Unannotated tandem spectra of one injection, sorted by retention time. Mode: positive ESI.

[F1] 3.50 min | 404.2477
(122.084 4%),(162.145 3%),(228.038 3%),(243.238 11%),(244.146 100%),(270.258 14%),(287.166 7%),(300.345 3%),(317.157 18%),(317.855 3%),(322.181 6%),(322.843 10%),(330.202 6%),(343.297 7%),(346.108 9%),(346.846 5%),(359.367 3%),(363.133 6%),(367.262 6%),(386.249 45%),(387.327 13%),(404.247 13%)

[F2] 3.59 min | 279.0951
(89.120 39%),(107.057 4%),(127.921 3%),(133.025 22%),(149.012 6%),(151.114 3%),(173.192 30%),(177.153 29%),(191.234 2%),(195.154 100%),(203.855 4%),(205.148 13%),(217.082 7%),(223.063 3%),(235.229 7%),(243.214 3%),(261.245 6%)

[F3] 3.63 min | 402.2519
(88.069 8%),(175.004 8%),(244.189 20%),(296.209 13%),(317.259 12%),(319.279 12%),(320.876 12%),(330.111 11%),(332.325 17%),(334.992 12%),(343.396 5%),(344.323 41%),(345.093 7%),(361.342 6%),(366.190 11%),(367.209 9%),(370.126 11%),(370.768 9%),(376.438 14%),(384.231 29%),(385.299 100%),(393.319 5%)

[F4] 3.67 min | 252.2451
(107.931 3%),(111.104 4%),(125.105 47%),(134.148 23%),(183.200 10%),(195.133 4%),(196.225 6%),(207.191 100%),(219.235 16%),(220.169 14%),(234.209 24%)

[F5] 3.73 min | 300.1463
(100.006 1%),(115.108 1%),(125.044 1%),(125.051 1%),(136.169 1%),(137.841 1%),(176.198 1%),(218.007 1%),(254.214 4%),(268.267 1%),(300.146 100%)

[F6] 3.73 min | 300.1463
(76.079 5%),(125.113 8%),(135.100 6%),(154.181 7%),(172.209 3%),(195.096 3%),(210.259 8%),(214.262 5%),(226.979 22%),(239.244 9%),(240.093 10%),(243.182 6%),(254.295 69%),(258.119 4%),(265.332 8%),(271.342 4%),(281.231 100%),(282.233 59%),(283.217 86%)

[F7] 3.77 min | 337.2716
(102.028 17%),(143.114 10%),(155.089 19%),(161.145 9%),(191.232 30%),(208.110 13%),(221.200 15%),(235.293 12%),(243.257 10%),(249.114 9%),(255.107 12%),(259.253 18%),(261.219 14%),(275.205 8%),(276.340 22%),(277.034 17%),(279.004 9%),(281.248 10%),(291.271 9%),(294.153 15%),(319.257 100%),(320.333 16%)

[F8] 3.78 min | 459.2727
(246.114 3%),(262.980 2%),(271.077 2%),(339.387 4%),(353.418 2%),(372.155 2%),(375.207 2%),(377.456 4%),(385.089 3%),(387.162 3%),(387.880 6%),(398.938 7%),(400.149 3%),(401.351 14%),(403.288 3%),(412.247 3%),(441.312 19%),(442.357 100%),(450.458 9%)

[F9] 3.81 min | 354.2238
(103.114 68%),(118.082 40%),(165.173 7%),(172.105 7%),(175.145 30%),(180.234 23%),(200.132 100%),(222.000 9%),(256.165 8%),(269.224 8%),(272.166 40%),(285.789 7%),(291.173 12%),(293.197 10%),(295.137 16%),(296.217 9%),(318.255 7%),(319.207 47%),(322.171 18%),(326.383 22%),(337.239 17%),(345.200 18%)

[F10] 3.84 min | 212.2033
(58.081 12%),(104.100 14%),(126.134 31%),(136.169 100%),(140.106 32%),(141.182 30%),(150.121 17%),(156.157 23%),(171.174 14%),(194.194 64%),(195.245 58%)

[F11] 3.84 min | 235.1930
(128.859 27%),(128.955 100%),(154.838 26%),(161.831 30%),(189.791 32%),(209.875 33%)

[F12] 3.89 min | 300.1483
(112.146 5%),(123.161 6%),(125.122 6%),(164.078 8%),(236.147 10%),(238.206 21%),(253.073 14%),(264.219 25%),(282.295 100%),(283.262 60%)

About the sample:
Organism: Homo sapiens
Mass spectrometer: LTQ Orbitrap Velos
Run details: strain: HEK293T; treatment: viral protein NSP7 plasmid; material: cells; time: 48 h
Title: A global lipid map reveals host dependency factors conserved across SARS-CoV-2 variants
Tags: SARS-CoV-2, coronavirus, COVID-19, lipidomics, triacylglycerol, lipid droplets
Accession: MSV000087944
